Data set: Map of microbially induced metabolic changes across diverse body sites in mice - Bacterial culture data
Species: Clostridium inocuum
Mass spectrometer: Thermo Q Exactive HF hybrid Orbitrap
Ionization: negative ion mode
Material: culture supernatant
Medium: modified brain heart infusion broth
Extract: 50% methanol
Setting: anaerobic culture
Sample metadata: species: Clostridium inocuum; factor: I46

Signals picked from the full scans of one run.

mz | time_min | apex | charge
222.829 | 4.62 | 1.9e4 | -
146.923 | 4.62 | 1.9e4 | -
329.190 | 4.62 | 1.6e4 | -
161.913 | 4.62 | 1.0e4 | -
271.985 | 4.63 | 2.8e4 | -
311.882 | 4.63 | 1.9e4 | -
224.826 | 4.63 | 1.8e4 | -
312.975 | 4.63 | 1.4e4 | -
317.990 | 4.64 | 1.2e4 | -
186.045 | 4.65 | 8.7e4 | -
241.972 | 4.65 | 7.4e4 | -
328.983 | 4.65 | 5.3e4 | -
343.124 | 4.65 | 5.1e4 | -
387.139 | 4.65 | 4.7e4 | -
277.139 | 4.65 | 3.2e4 | -
174.040 | 4.65 | 2.2e4 | -
370.160 | 4.65 | 2.2e4 | -
316.150 | 4.65 | 1.8e4 | -
271.998 | 4.65 | 1.8e4 | -
173.025 | 4.65 | 1.8e4 | -
257.982 | 4.65 | 1.7e4 | -
425.202 | 4.65 | 1.7e4 | -
135.026 | 4.65 | 1.6e4 | -
420.139 | 4.65 | 1.3e4 | -
229.915 | 4.65 | 1.1e4 | -
155.951 | 4.66 | 1.1e5 | -
325.183 | 4.66 | 1.0e5 | -
128.024 | 4.66 | 9.9e4 | -
128.047 | 4.66 | 9.4e4 | -
283.978 | 4.66 | 8.1e4 | -
297.151 | 4.66 | 4.4e4 | -
285.144 | 4.66 | 3.8e4 | -
222.043 | 4.66 | 3.4e4 | -
175.024 | 4.66 | 3.3e4 | -
249.077 | 4.66 | 2.8e4 | -
199.977 | 4.66 | 2.8e4 | -
127.654 | 4.66 | 2.7e4 | -
403.110 | 4.66 | 2.6e4 | -
262.038 | 4.66 | 2.5e4 | -
128.416 | 4.66 | 2.4e4 | -
358.124 | 4.66 | 2.3e4 | -
264.073 | 4.66 | 2.1e4 | -
118.926 | 4.66 | 2.1e4 | -
444.033 | 4.66 | 2.0e4 | -
370.124 | 4.66 | 1.8e4 | -
349.204 | 4.66 | 1.5e4 | -
272.956 | 4.66 | 1.5e4 | -
267.110 | 4.66 | 1.2e4 | -
355.994 | 4.67 | 9.1e4 | -
117.928 | 4.67 | 8.8e4 | -
121.029 | 4.67 | 6.8e4 | -
127.648 | 4.67 | 6.3e4 | -
128.423 | 4.67 | 5.8e4 | -
225.965 | 4.67 | 5.6e4 | -
339.999 | 4.67 | 5.6e4 | -
123.970 | 4.67 | 3.1e4 | -
564.164 | 4.67 | 2.9e4 | -
390.868 | 4.67 | 2.9e4 | -
82.029 | 4.67 | 2.8e4 | -
85.029 | 4.67 | 2.5e4 | -
215.103 | 4.67 | 2.4e4 | -
214.071 | 4.67 | 2.3e4 | -
206.996 | 4.67 | 2.3e4 | -
248.930 | 4.67 | 1.9e4 | -
321.988 | 4.67 | 1.7e4 | -
280.055 | 4.67 | 1.7e4 | -
215.055 | 4.67 | 1.7e4 | -
82.954 | 4.67 | 1.7e4 | -
266.102 | 4.67 | 1.5e4 | -
389.130 | 4.67 | 1.5e4 | -
273.108 | 4.67 | 1.5e4 | -
209.949 | 4.67 | 1.4e4 | -
128.586 | 4.67 | 1.4e4 | -
127.637 | 4.67 | 1.2e4 | -
129.936 | 4.67 | 1.2e4 | -
321.172 | 4.68 | 9.0e4 | -
245.059 | 4.68 | 7.6e4 | 1
242.012 | 4.68 | 6.0e4 | -
374.101 | 4.68 | 5.8e4 | -
266.983 | 4.68 | 4.9e4 | -
210.957 | 4.68 | 4.6e4 | -
269.962 | 4.68 | 4.0e4 | -
139.006 | 4.68 | 4.0e4 | -
85.999 | 4.68 | 3.9e4 | -
194.962 | 4.68 | 3.7e4 | -
302.098 | 4.68 | 3.3e4 | -
166.008 | 4.68 | 3.1e4 | -
127.685 | 4.68 | 3.1e4 | -
128.386 | 4.68 | 2.6e4 | -
172.041 | 4.68 | 2.6e4 | -
333.998 | 4.68 | 2.5e4 | -
185.092 | 4.68 | 2.5e4 | -
276.076 | 4.68 | 2.4e4 | -
153.868 | 4.68 | 2.2e4 | -
320.996 | 4.68 | 2.2e4 | -
462.020 | 4.68 | 2.1e4 | -
133.014 | 4.68 | 2.1e4 | -
348.969 | 4.68 | 1.9e4 | -
280.102 | 4.68 | 1.9e4 | -
266.967 | 4.68 | 1.8e4 | -
315.118 | 4.68 | 1.6e4 | -
342.165 | 4.68 | 1.6e4 | -
439.041 | 4.68 | 1.4e4 | -
311.167 | 4.69 | 9.9e4 | 1
310.996 | 4.69 | 8.6e4 | -
258.074 | 4.69 | 6.1e4 | -
229.936 | 4.69 | 5.7e4 | -
287.123 | 4.69 | 4.7e4 | -
346.972 | 4.69 | 4.7e4 | -
591.062 | 4.69 | 4.6e4 | -
419.155 | 4.69 | 4.1e4 | -
355.094 | 4.69 | 3.8e4 | -
246.933 | 4.69 | 3.6e4 | -
174.040 | 4.69 | 3.6e4 | -
188.941 | 4.69 | 3.2e4 | -
438.042 | 4.69 | 3.0e4 | -
127.685 | 4.69 | 2.9e4 | -
347.108 | 4.69 | 2.8e4 | -
266.077 | 4.69 | 2.7e4 | -
362.874 | 4.69 | 2.6e4 | -
414.139 | 4.69 | 2.2e4 | -
269.939 | 4.69 | 2.1e4 | -
132.030 | 4.69 | 1.9e4 | -
332.960 | 4.69 | 1.7e4 | -
130.229 | 4.69 | 1.7e4 | -
378.983 | 4.69 | 1.5e4 | -
154.998 | 4.69 | 1.5e4 | -
210.112 | 4.69 | 1.5e4 | -
130.505 | 4.69 | 1.3e4 | -
127.487 | 4.69 | 1.2e4 | -
191.972 | 4.69 | 1.2e4 | -
100.040 | 4.70 | 8.6e4 | -
277.072 | 4.70 | 8.1e4 | -
148.952 | 4.70 | 7.6e4 | -
191.030 | 4.70 | 7.5e4 | -
307.059 | 4.70 | 5.2e4 | -
114.055 | 4.70 | 5.2e4 | -
294.129 | 4.70 | 5.2e4 | -
318.998 | 4.70 | 4.4e4 | -
189.040 | 4.70 | 3.5e4 | -
214.015 | 4.70 | 3.3e4 | -
216.050 | 4.70 | 3.2e4 | -
265.146 | 4.70 | 2.9e4 | -
284.976 | 4.70 | 2.8e4 | -
226.052 | 4.70 | 2.7e4 | -
307.157 | 4.70 | 2.5e4 | -
226.952 | 4.70 | 2.3e4 | -
317.868 | 4.70 | 1.8e4 | -
413.020 | 4.70 | 1.4e4 | -
125.634 | 4.70 | 1.1e4 | -
446.056 | 4.71 | 3.5e4 | -
171.077 | 4.71 | 2.8e4 | -
355.006 | 4.71 | 2.4e4 | -
124.954 | 4.71 | 2.1e4 | -
63.992 | 4.71 | 2.0e4 | -
157.930 | 4.71 | 1.7e4 | -
128.617 | 4.71 | 1.6e4 | -
127.648 | 4.72 | 5.0e4 | -
124.991 | 4.72 | 3.5e4 | -
329.041 | 4.72 | 3.2e4 | -
276.034 | 4.72 | 2.6e4 | -
180.878 | 4.72 | 2.6e4 | -
317.116 | 4.72 | 2.1e4 | -
130.035 | 4.72 | 1.7e4 | -
127.457 | 4.72 | 1.6e4 | -
240.967 | 4.72 | 1.6e4 | -
130.035 | 4.72 | 1.6e4 | -
328.150 | 4.72 | 1.2e4 | -
127.668 | 4.72 | 1.2e4 | -
318.736 | 4.73 | 8.9e4 | -
293.141 | 4.73 | 7.9e4 | -
164.011 | 4.73 | 7.7e4 | -
265.110 | 4.73 | 6.8e4 | -
201.039 | 4.73 | 5.8e4 | -
312.996 | 4.73 | 5.6e4 | -
375.129 | 4.73 | 5.1e4 | -
128.423 | 4.73 | 4.4e4 | -
61.997 | 4.73 | 4.0e4 | -
246.087 | 4.73 | 4.0e4 | -
280.983 | 4.73 | 3.9e4 | -
127.655 | 4.73 | 2.8e4 | -
439.030 | 4.73 | 2.6e4 | -
169.958 | 4.73 | 2.4e4 | -
144.029 | 4.73 | 1.9e4 | -
185.946 | 4.73 | 1.9e4 | -
88.988 | 4.73 | 1.8e4 | -
125.895 | 4.73 | 1.7e4 | -
341.000 | 4.73 | 1.1e4 | -
373.991 | 4.73 | 6.0e4 | -
260.113 | 4.73 | 5.6e4 | -
267.952 | 4.73 | 3.4e4 | -
351.999 | 4.73 | 3.2e4 | -
249.054 | 4.73 | 2.1e4 | -
121.971 | 4.73 | 1.4e4 | -
155.865 | 4.73 | 1.3e4 | -
128.025 | 4.74 | 1.1e5 | -
213.123 | 4.74 | 8.0e4 | -
71.014 | 4.74 | 5.1e4 | -
61.979 | 4.74 | 3.9e4 | -
96.960 | 4.74 | 3.4e4 | -
